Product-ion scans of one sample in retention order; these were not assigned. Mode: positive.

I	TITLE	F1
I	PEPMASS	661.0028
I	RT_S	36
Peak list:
659.1785(435)
659.1191(666)
658.2598(615)
658.1160(589)
653.7821(487)
608.7208(589)
605.5912(461)
603.0536(487)
597.9599(640)
592.0601(666)
547.4235(794)
544.3165(640)
495.1029(461)
454.9526(512)
448.8377(538)
447.0100(512)
442.9731(435)
425.1298(845)
382.0359(640)
362.8992(538)
355.2027(845)
328.9901(692)
291.0627(845)
286.9696(640)
241.0597(512)
240.0937(999)
188.0341(589)
177.0061(692)
END

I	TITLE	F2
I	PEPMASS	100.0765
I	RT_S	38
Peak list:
100.0776(999)
88.0038(107)
82.0666(85)
END

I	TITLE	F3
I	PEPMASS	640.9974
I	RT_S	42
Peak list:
631.4996(313)
631.0020(186)
623.6669(203)
609.7832(245)
602.0280(999)
597.1122(186)
593.9745(169)
589.8427(178)
558.0144(178)
555.5421(322)
550.7421(169)
524.3563(203)
522.0012(415)
493.7547(186)
442.9444(220)
441.3754(229)
436.8913(169)
422.0613(229)
363.1085(212)
355.9213(220)
334.1324(161)
333.7310(203)
305.8923(305)
287.1064(288)
262.0617(254)
254.9287(229)
202.0161(203)
190.0851(237)
END

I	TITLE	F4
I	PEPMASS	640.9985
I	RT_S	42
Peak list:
602.0283(999)
601.8571(309)
582.0203(661)
579.0842(235)
562.0032(323)
543.4974(426)
540.0051(235)
523.0036(264)
520.5692(264)
474.9234(264)
471.3759(353)
455.9849(411)
434.9688(235)
423.9891(323)
393.4247(294)
391.9791(294)
391.0982(397)
373.0138(367)
330.9308(235)
316.9561(455)
288.9318(470)
238.1029(338)
212.0231(323)
77.9239(646)
END

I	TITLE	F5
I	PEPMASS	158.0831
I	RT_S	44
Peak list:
158.0818(999)
143.0098(42)
142.9643(109)
135.9691(54)
135.9429(54)
134.9866(94)
133.9762(82)
129.9796(116)
128.9501(47)
125.0030(541)
114.9713(151)
112.0756(210)
106.9912(168)
106.9717(54)
103.9365(69)
90.9507(87)
87.0458(82)
74.9326(74)
END

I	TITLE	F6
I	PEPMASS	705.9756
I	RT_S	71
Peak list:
689.9484(49)
679.9454(73)
661.9505(51)
659.9634(65)
648.9138(73)
646.0133(90)
644.0092(999)
643.8914(53)
622.0312(126)
620.1771(44)
602.0105(141)
582.0071(49)
558.9290(49)
537.2008(49)
517.9984(65)
513.0951(58)
496.2450(68)
481.8247(53)
457.0841(87)
455.0650(46)
445.3230(68)
311.1756(78)
308.9383(78)
249.9575(68)
233.0634(51)
203.9730(75)
88.1146(53)
83.0219(90)
END

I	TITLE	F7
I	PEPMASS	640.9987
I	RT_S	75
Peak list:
638.9849(338)
620.0941(436)
611.6239(267)
603.0371(408)
602.0266(999)
596.8548(253)
595.8269(338)
588.5255(352)
582.0107(239)
578.7166(239)
577.9509(324)
544.0912(549)
538.5309(464)
478.0081(296)
457.3273(324)
385.7666(225)
352.9486(338)
347.9156(239)
325.0783(281)
311.9564(380)
300.9996(253)
292.9362(324)
271.9532(324)
263.9418(239)
250.9263(296)
247.9348(225)
201.0150(281)
165.0237(436)
END

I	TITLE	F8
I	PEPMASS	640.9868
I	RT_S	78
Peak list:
640.9942(999)
623.9472(289)
606.9222(189)
602.0206(633)
579.9525(222)
575.1376(244)
573.9756(222)
571.7544(178)
548.9561(400)
542.0110(266)
518.0085(444)
476.9788(389)
476.8728(233)
429.0230(178)
401.0837(233)
378.9627(189)
370.8990(411)
331.9567(178)
290.9195(200)
259.1152(222)
242.9451(233)
222.9841(244)
208.9268(322)
136.9228(233)
END

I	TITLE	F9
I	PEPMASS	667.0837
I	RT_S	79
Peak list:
644.0165(117)
623.0303(428)
622.4319(69)
622.1326(105)
622.0284(999)
608.0451(66)
600.9197(87)
569.3121(57)
540.0209(93)
536.9049(78)
514.8342(60)
504.3153(66)
478.0018(129)
446.7901(81)
402.8956(72)
393.9778(75)
392.9619(54)
387.8284(51)
239.9472(66)
236.9454(78)
231.9129(57)
175.0472(78)
END

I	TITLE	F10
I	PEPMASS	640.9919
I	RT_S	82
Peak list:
624.0381(363)
620.9189(309)
619.9376(382)
603.0413(382)
602.0200(999)
600.0534(345)
581.9956(291)
549.2527(454)
542.0177(509)
538.0162(363)
519.9941(491)
519.0292(563)
518.0040(945)
506.9763(345)
483.7702(491)
357.0677(327)
307.0034(690)
226.9514(382)
182.0578(454)
125.9901(491)
END

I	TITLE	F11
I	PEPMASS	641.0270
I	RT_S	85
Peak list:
639.0443(425)
638.0536(475)
637.9913(425)
637.5388(450)
622.7515(599)
602.0257(899)
601.9473(425)
596.1356(824)
562.0103(724)
542.0219(624)
537.9935(525)
519.9936(724)
518.0208(575)
485.8537(525)
450.0272(999)
418.9380(475)
391.9677(599)
388.8159(675)
386.8105(500)
376.8912(599)
372.9669(850)
358.1898(525)
353.9675(500)
343.8286(749)
334.9027(500)
329.9575(525)
239.9409(400)
163.0408(500)
END

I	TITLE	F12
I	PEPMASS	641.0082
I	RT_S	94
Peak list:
641.0120(999)
635.8089(232)
603.0410(225)
602.1606(139)
602.0379(426)
599.2491(132)
576.8214(178)
576.5361(170)
562.0062(248)
540.0132(217)
521.9905(217)
517.9917(163)
506.5012(163)
499.9919(178)
497.7632(132)
488.7209(178)
481.0048(225)
464.0000(263)
449.7663(279)
440.9326(194)
368.9123(132)
335.9360(271)
267.9404(271)
245.9333(201)
196.0542(155)
END

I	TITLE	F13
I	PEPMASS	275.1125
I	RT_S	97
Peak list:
275.1113(999)
273.0986(52)
259.1167(85)
258.1091(72)
257.9161(59)
255.8860(92)
250.9432(85)
239.0704(111)
226.0193(92)
216.0902(98)
213.9249(108)
194.9090(56)
121.9597(72)
END

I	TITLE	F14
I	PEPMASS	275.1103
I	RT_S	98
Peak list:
275.1108(999)
270.9768(51)
259.1180(47)
257.0941(67)
251.0865(43)
247.0264(47)
240.9367(51)
229.9431(71)
224.9504(69)
220.9912(35)
214.9365(39)
213.0985(69)
167.9809(39)
112.9948(35)
END

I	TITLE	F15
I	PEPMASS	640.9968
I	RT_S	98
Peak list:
641.0024(999)
626.8601(235)
603.9354(163)
602.0487(387)
582.7772(296)
578.9911(214)
529.8497(163)
517.9962(479)
498.0009(326)
493.1569(204)
477.7306(184)
391.3070(316)
309.9460(173)
308.9252(184)
268.9974(224)
265.9521(255)
245.9188(357)
243.9362(194)
182.0485(214)
END

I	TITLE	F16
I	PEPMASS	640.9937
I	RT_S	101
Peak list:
637.9216(568)
617.9558(431)
609.8489(477)
602.9276(454)
602.0107(999)
597.4721(454)
562.0032(863)
546.0212(613)
522.8567(818)
443.2088(840)
397.9722(613)
397.0037(477)
381.2393(454)
370.8260(431)
310.8758(500)
308.0210(704)
307.9522(454)
306.9617(523)
281.0035(477)
269.0393(772)
263.9432(477)
243.9458(568)
225.9618(500)
189.9636(636)
188.0740(500)
164.9619(659)
164.9257(613)
125.0358(795)
END

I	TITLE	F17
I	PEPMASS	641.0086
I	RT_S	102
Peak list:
641.0132(713)
622.0334(140)
615.9580(146)
609.0121(166)
602.0784(160)
602.0141(999)
576.7957(140)
562.9990(153)
545.1346(133)
543.8439(240)
539.9988(253)
521.9932(160)
521.0136(113)
518.0170(113)
505.2485(160)
478.9917(193)
473.8605(206)
413.8777(300)
395.0133(213)
335.9260(120)
331.9529(127)
289.9417(273)
250.8886(127)
249.9978(153)
216.9925(153)
212.9786(113)
185.0620(173)
163.0340(180)
END

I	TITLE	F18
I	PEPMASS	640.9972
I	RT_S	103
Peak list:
641.0046(999)
623.0441(194)
602.0304(757)
601.6577(164)
582.0170(279)
547.2964(157)
539.9988(218)
517.9990(194)
487.9069(97)
477.9865(109)
462.5559(224)
441.0089(127)
434.0204(127)
415.9774(139)
387.9503(145)
377.7469(176)
364.1239(115)
311.8751(194)
308.9341(145)
308.0239(285)
301.8943(164)
296.9327(157)
288.9926(164)
240.8702(164)
235.9621(127)
END

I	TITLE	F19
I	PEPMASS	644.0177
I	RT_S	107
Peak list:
644.0107(999)
641.5046(58)
640.9976(136)
637.9666(18)
607.8471(16)
606.4951(26)
602.0172(120)
599.0322(18)
582.0337(16)
580.6459(30)
562.0121(21)
561.4136(15)
542.1208(26)
522.8065(26)
522.0087(24)
519.9733(17)
468.9225(26)
465.0681(24)
456.6941(17)
453.9924(25)
444.8595(21)
415.9653(24)
412.8808(26)
408.9248(18)
263.9029(29)
262.0688(15)
186.9614(24)
133.0604(32)
END

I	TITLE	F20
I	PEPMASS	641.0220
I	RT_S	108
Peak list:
638.9853(424)
620.0959(288)
614.0378(303)
603.0368(288)
602.0219(999)
582.0259(545)
563.1450(288)
560.0197(303)
543.2101(378)
542.0124(303)
535.9645(348)
519.9949(273)
462.1986(394)
461.0013(424)
459.2194(303)
457.9733(318)
424.2159(318)
395.0216(378)
329.9585(333)
301.9437(333)
222.0410(257)
197.0827(348)
185.9495(288)
END

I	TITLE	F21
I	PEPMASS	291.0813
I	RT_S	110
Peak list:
291.0840(999)
289.0898(791)
282.9428(68)
277.9230(92)
272.0638(60)
269.0486(87)
253.0799(58)
251.0901(53)
247.0821(50)
240.0264(47)
235.0435(50)
227.2025(84)
209.0462(66)
208.0582(55)
196.0300(68)
195.1151(45)
195.0484(50)
186.0561(55)
179.0234(71)
155.0599(53)
136.9425(53)
136.0598(87)
END

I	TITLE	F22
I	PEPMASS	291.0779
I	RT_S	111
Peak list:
291.0761(784)
289.0891(999)
279.9112(115)
278.9663(68)
274.8861(58)
269.0969(79)
261.0293(76)
251.0912(58)
249.0378(60)
244.0321(55)
231.0852(45)
227.2058(76)
223.0172(55)
222.0181(66)
221.0761(63)
210.0215(126)
201.1215(68)
198.9459(84)
188.0674(68)
181.0409(52)
177.0436(60)
165.9096(79)
165.0538(76)
152.0689(71)
133.0256(60)
130.8894(81)
130.0665(58)
END

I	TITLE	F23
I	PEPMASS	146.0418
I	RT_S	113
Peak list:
146.0430(999)
133.0239(213)
128.0417(104)
126.0453(188)
124.0453(124)
117.0395(153)
113.0383(139)
111.0479(99)
104.0563(213)
103.9545(139)
100.0743(158)
84.0544(134)
END

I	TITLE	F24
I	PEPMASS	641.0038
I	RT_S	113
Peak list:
641.0068(999)
637.1589(81)
619.5741(122)
617.9789(140)
602.0621(77)
601.9810(77)
582.0164(151)
562.7255(114)
556.8058(77)
540.0110(100)
528.6034(114)
510.8503(88)
486.9466(77)
476.9530(103)
439.8314(181)
405.0050(100)
310.9167(88)
299.8186(96)
291.9392(100)
288.9340(88)
287.9169(96)
286.9611(111)
272.9433(92)
242.9284(81)
240.0233(81)
228.9177(177)
226.9774(74)
181.0095(103)
END

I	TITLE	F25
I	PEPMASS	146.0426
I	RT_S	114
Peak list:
146.0406(999)
135.0415(142)
134.0308(206)
133.0334(334)
126.0495(103)
124.0847(92)
124.0625(85)
117.9602(71)
113.0363(92)
109.0606(57)
104.0299(174)
86.9754(78)
END

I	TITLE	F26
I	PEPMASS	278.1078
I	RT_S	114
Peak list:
276.1133(999)
276.0735(57)
275.1088(35)
266.9607(73)
262.1190(73)
259.1239(114)
255.0863(77)
251.0903(70)
232.8763(40)
231.1179(48)
219.0868(46)
217.1037(62)
215.9712(46)
203.9374(40)
181.0413(37)
130.0667(46)
119.0048(55)
END

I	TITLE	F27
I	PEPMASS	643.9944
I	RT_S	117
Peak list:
641.5200(999)
641.1882(414)
641.0013(816)
626.1967(365)
621.9959(256)
603.0143(280)
602.0294(938)
595.8380(365)
592.6982(365)
563.0081(305)
558.8728(305)
557.0665(232)
541.9901(256)
519.0393(451)
517.9965(244)
456.7977(244)
437.9796(329)
431.7740(207)
421.1141(207)
420.8198(268)
375.9872(268)
339.2324(292)
290.9599(292)
288.9342(232)
274.9257(317)
260.9146(365)
260.0979(353)
254.9385(463)
END

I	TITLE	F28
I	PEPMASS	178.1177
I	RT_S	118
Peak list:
160.0759(250)
155.9728(393)
119.0501(999)
118.8525(186)
91.0528(150)
END

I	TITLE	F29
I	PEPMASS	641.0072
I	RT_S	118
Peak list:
641.0056(999)
637.9010(151)
626.2271(139)
623.7223(128)
602.0143(534)
583.0068(197)
578.4631(151)
544.2996(122)
542.0064(261)
522.1175(116)
500.5307(192)
488.5294(145)
488.1461(168)
487.0580(174)
467.3235(122)
467.1960(163)
426.9329(197)
421.1723(221)
404.4152(128)
398.0308(116)
365.8417(197)
359.2591(145)
356.1206(145)
294.8666(116)
288.9168(128)
287.9498(105)
286.9390(157)
240.1001(110)
END

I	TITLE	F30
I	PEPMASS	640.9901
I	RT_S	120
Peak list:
623.0351(327)
622.0441(448)
602.0281(999)
582.0080(620)
544.1949(379)
540.0017(500)
534.8103(586)
519.0024(430)
518.0035(379)
505.0498(482)
496.9924(310)
480.1758(396)
475.0997(396)
469.0530(344)
453.9892(465)
428.1614(396)
418.0363(465)
372.1684(344)
371.9820(293)
371.9431(448)
342.3847(310)
338.8986(396)
324.9193(448)
315.0564(430)
231.0600(310)
227.9865(448)
206.9650(310)
143.0813(637)
END

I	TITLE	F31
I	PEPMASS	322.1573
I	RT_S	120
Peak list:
322.1601(272)
320.1460(53)
313.0303(28)
306.1020(33)
304.1467(183)
304.0887(34)
303.1424(999)
288.9497(42)
285.8828(36)
260.9890(36)
240.1480(40)
237.8783(29)
236.0914(38)
207.0545(24)
184.0637(29)
178.0696(33)
167.0717(28)
135.0030(30)
121.0619(30)
END

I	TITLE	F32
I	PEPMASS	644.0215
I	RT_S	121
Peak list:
642.3030(329)
641.5069(477)
641.0601(443)
640.9956(999)
637.9539(227)
605.8912(306)
602.8755(238)
602.0162(579)
593.9381(250)
582.0175(216)
577.9510(272)
571.8950(261)
562.0200(261)
559.1312(193)
538.0153(227)
417.9686(193)
416.0019(216)
372.9379(216)
342.8047(261)
341.1972(329)
333.9498(306)
311.9509(556)
281.0580(182)
277.9330(306)
260.9125(238)
243.9423(238)
239.0885(261)
END

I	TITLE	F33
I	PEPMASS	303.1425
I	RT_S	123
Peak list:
303.1400(999)
298.9650(53)
283.1168(83)
279.9894(56)
271.0836(123)
265.0246(83)
260.1909(70)
255.0596(60)
254.9898(80)
240.9061(60)
220.0293(76)
218.9980(93)
213.1425(63)
212.9678(116)
202.1937(70)
188.0351(86)
185.1119(83)
173.9874(96)
172.1345(56)
171.9953(120)
152.0477(70)
147.1106(90)
113.0660(113)
81.0362(113)
END

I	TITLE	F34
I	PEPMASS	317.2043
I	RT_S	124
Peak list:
311.0639(53)
303.1371(173)
299.1668(82)
285.0741(94)
282.1698(106)
281.1629(282)
273.8600(82)
265.9602(59)
264.1548(88)
263.1489(646)
263.0937(71)
255.2400(91)
245.1329(135)
236.0662(76)
229.8929(47)
219.1246(232)
186.9058(62)
183.0660(76)
176.1007(56)
175.0984(999)
174.9018(115)
157.0881(132)
132.0712(71)
131.0653(106)
111.0269(62)
89.0579(82)
88.0492(182)
87.0440(732)
END

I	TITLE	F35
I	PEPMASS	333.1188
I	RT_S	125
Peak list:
333.1172(999)
330.6743(32)
327.0807(42)
326.1838(50)
321.6672(32)
317.1192(166)
315.1277(38)
314.1543(40)
313.2066(54)
308.8976(44)
304.8479(38)
293.8898(75)
289.0980(127)
288.1324(44)
254.1303(36)
254.1014(73)
246.9867(48)
230.0835(69)
227.1991(48)
220.1172(38)
214.9865(42)
188.0822(36)
175.0999(36)
104.0438(59)
89.0620(67)
END

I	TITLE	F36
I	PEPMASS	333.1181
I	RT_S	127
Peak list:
333.1134(999)
331.1898(111)
321.7371(77)
293.0888(61)
289.0894(151)
288.1319(86)
284.8886(89)
275.1106(55)
258.1233(80)
254.3190(98)
250.0126(61)
232.0900(108)
231.0815(246)
231.0503(132)
227.2044(74)
220.1321(68)
219.0178(101)
213.1042(86)
208.8847(95)
199.1788(65)
193.0689(101)
169.0026(111)
140.9172(77)
120.0428(55)
103.0747(74)
END

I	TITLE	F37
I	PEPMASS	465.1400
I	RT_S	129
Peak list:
465.1393(999)
463.2038(91)
463.0477(59)
462.1032(76)
451.2607(62)
441.8217(68)
441.0702(59)
382.0295(91)
371.1636(62)
369.9749(126)
363.1375(97)
336.9103(59)
325.0990(85)
315.1018(103)
296.0012(73)
285.9217(82)
283.1075(62)
282.1170(65)
248.1002(71)
240.1710(73)
235.0641(71)
214.0832(97)
199.0105(97)
179.1096(94)
155.0674(59)
118.0726(71)
93.0729(65)
82.9435(85)
END

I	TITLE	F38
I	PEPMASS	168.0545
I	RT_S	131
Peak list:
168.0553(999)
162.0066(26)
148.0581(66)
147.0385(64)
146.8993(52)
146.0403(43)
143.9994(84)
139.0540(303)
125.9867(39)
125.0880(72)
121.9722(43)
120.9871(44)
116.9645(39)
END

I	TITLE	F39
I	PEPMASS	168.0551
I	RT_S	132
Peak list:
168.0558(999)
163.0284(19)
161.9992(17)
155.0535(25)
151.0875(15)
150.0561(11)
149.0233(12)
148.0561(112)
146.0472(34)
144.9621(14)
140.9545(20)
139.0516(36)
129.0297(21)
126.9798(13)
126.9490(20)
126.0409(22)
125.9698(11)
117.0347(22)
102.9696(42)
100.9913(19)
97.9884(13)
95.0491(11)
93.0299(13)
89.0595(13)
85.9622(16)
84.9609(71)
82.0165(14)
END

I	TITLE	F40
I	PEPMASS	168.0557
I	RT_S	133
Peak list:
168.0562(999)
162.0002(37)
160.0562(22)
155.0217(28)
148.0574(135)
146.0414(40)
144.9641(23)
140.9482(21)
140.0574(37)
139.0528(163)
137.0187(29)
136.0494(26)
127.9593(28)
126.0872(32)
126.0466(81)
125.9883(31)
97.0278(34)
95.0102(29)
84.9594(127)
END

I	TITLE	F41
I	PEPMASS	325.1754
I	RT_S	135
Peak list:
325.1782(999)
323.1593(128)
321.1450(82)
311.0020(85)
280.1611(276)
279.9848(72)
275.1257(82)
265.1313(141)
261.1205(85)
249.0568(66)
219.1071(69)
207.1136(361)
198.9639(82)
189.1046(108)
182.1145(108)
180.9756(122)
177.1226(155)
131.0720(138)
117.0017(76)
103.0762(89)
103.0361(131)
89.0578(108)
END

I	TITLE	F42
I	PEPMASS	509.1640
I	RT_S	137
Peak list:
509.1571(999)
507.1797(72)
506.2227(78)
490.2678(69)
490.1990(66)
488.9037(112)
486.1342(72)
484.1679(66)
460.1672(92)
368.9987(69)
361.8067(92)
356.2214(78)
344.9742(75)
334.1568(150)
320.1723(98)
267.0927(60)
253.9124(95)
245.1870(75)
241.0642(72)
225.0090(115)
215.0925(72)
213.1252(69)
187.1186(130)
185.0227(58)
178.0842(66)
149.0178(63)
142.9564(72)
132.0098(78)
END

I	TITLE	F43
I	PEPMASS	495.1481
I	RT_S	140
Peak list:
495.1470(999)
493.1869(57)
492.1396(30)
475.1680(29)
464.2580(72)
450.1873(36)
419.2198(33)
413.1739(29)
411.0130(39)
395.1791(34)
377.1873(34)
375.1956(109)
363.1355(29)
312.1212(36)
311.8490(49)
304.9236(43)
275.1166(33)
271.0950(39)
266.8912(27)
255.0816(41)
250.1798(36)
215.0749(40)
213.1136(29)
173.0947(34)
157.0674(46)
144.0852(39)
142.9377(60)
133.0850(34)
END

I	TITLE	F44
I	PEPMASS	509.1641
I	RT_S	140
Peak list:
509.1716(999)
507.1594(147)
493.2004(104)
489.0886(110)
488.1053(80)
463.7918(101)
453.2318(70)
435.9459(80)
431.2641(98)
429.1857(135)
424.0066(89)
368.9976(67)
357.1029(95)
351.0953(104)
331.1704(74)
319.0729(95)
308.1060(104)
305.1744(89)
287.1458(77)
281.1587(98)
280.0850(61)
266.0586(70)
253.0973(95)
235.0246(80)
228.9962(77)
211.0233(61)
177.1173(98)
159.1142(150)
END

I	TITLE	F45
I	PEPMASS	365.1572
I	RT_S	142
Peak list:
365.1586(276)
363.1633(999)
306.1609(20)
305.1573(92)
END

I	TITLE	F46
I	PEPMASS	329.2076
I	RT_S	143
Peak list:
329.2083(35)
327.2016(845)
284.1783(18)
283.1761(65)
265.1651(16)
239.1496(79)
222.1426(21)
221.1384(66)
195.1253(22)
178.1161(35)
177.1127(451)
135.0939(15)
134.0897(80)
133.0868(969)
131.0719(15)
107.0692(27)
91.0680(13)
90.0633(54)
89.0600(999)
87.0440(18)
END

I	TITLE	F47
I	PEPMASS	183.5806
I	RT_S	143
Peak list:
181.0431(182)
165.9459(32)
163.0281(266)
162.0675(55)
161.0652(999)
159.9662(45)
149.9899(63)
148.0591(263)
145.0153(148)
143.0064(45)
140.1146(58)
139.0520(185)
126.0452(165)
119.0041(92)
113.9647(88)
100.9940(52)
97.9715(83)
88.0584(70)
END

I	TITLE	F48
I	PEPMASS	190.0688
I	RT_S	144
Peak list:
190.0681(999)
182.0566(29)
178.9979(64)
177.0568(26)
176.9640(40)
168.0536(42)
168.0353(14)
167.9782(15)
166.9830(53)
162.0613(30)
161.0652(312)
155.0513(27)
152.0611(65)
148.0558(50)
147.0383(28)
146.0608(14)
145.1463(30)
145.0151(15)
139.0519(154)
128.1192(30)
126.0452(116)
125.0659(33)
122.0418(20)
119.9471(20)
119.0647(25)
117.0385(24)
115.0045(29)
END

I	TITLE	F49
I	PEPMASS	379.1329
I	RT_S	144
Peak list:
379.1360(866)
377.4400(37)
377.1418(999)
377.0972(46)
370.6900(24)
359.2149(35)
331.2231(25)
327.1798(21)
320.1428(46)
319.1352(154)
295.1783(22)
288.9755(22)
279.8887(20)
278.1001(21)
277.1005(57)
259.0431(21)
251.0817(32)
249.0472(20)
233.0649(25)
230.0178(22)
214.9606(24)
207.0098(21)
195.0188(22)
189.0446(31)
177.0447(31)
126.0873(20)
121.0858(20)
91.1294(20)
END

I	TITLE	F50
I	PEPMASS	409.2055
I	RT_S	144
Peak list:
409.2058(999)
407.1764(52)
393.2163(22)
392.1950(84)
391.1961(315)
383.1591(13)
366.1480(15)
365.1391(73)
364.9415(18)
359.2536(18)
357.2361(16)
353.2025(16)
349.0814(12)
340.2286(12)
277.0875(20)
266.0295(12)
251.0856(19)
251.0576(19)
233.0846(20)
226.9758(13)
226.1197(13)
223.0527(13)
211.1251(15)
179.2311(22)
179.0050(13)
155.1190(24)
86.0991(15)
81.0347(17)
END

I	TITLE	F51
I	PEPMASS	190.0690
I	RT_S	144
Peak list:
190.0690(999)
179.0222(49)
169.9297(42)
161.0685(368)
155.9713(31)
152.0633(60)
150.9925(31)
150.0900(46)
149.0824(40)
148.0526(31)
147.0413(55)
146.0597(102)
146.0331(44)
145.0156(38)
143.9961(49)
139.0553(182)
135.0492(131)
116.9675(142)
115.9529(33)
END

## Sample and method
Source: Homo sapiens
Acquired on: maXis
Study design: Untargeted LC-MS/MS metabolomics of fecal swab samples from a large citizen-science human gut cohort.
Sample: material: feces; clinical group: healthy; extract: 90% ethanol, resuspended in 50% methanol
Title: AmericanGut3K dataset
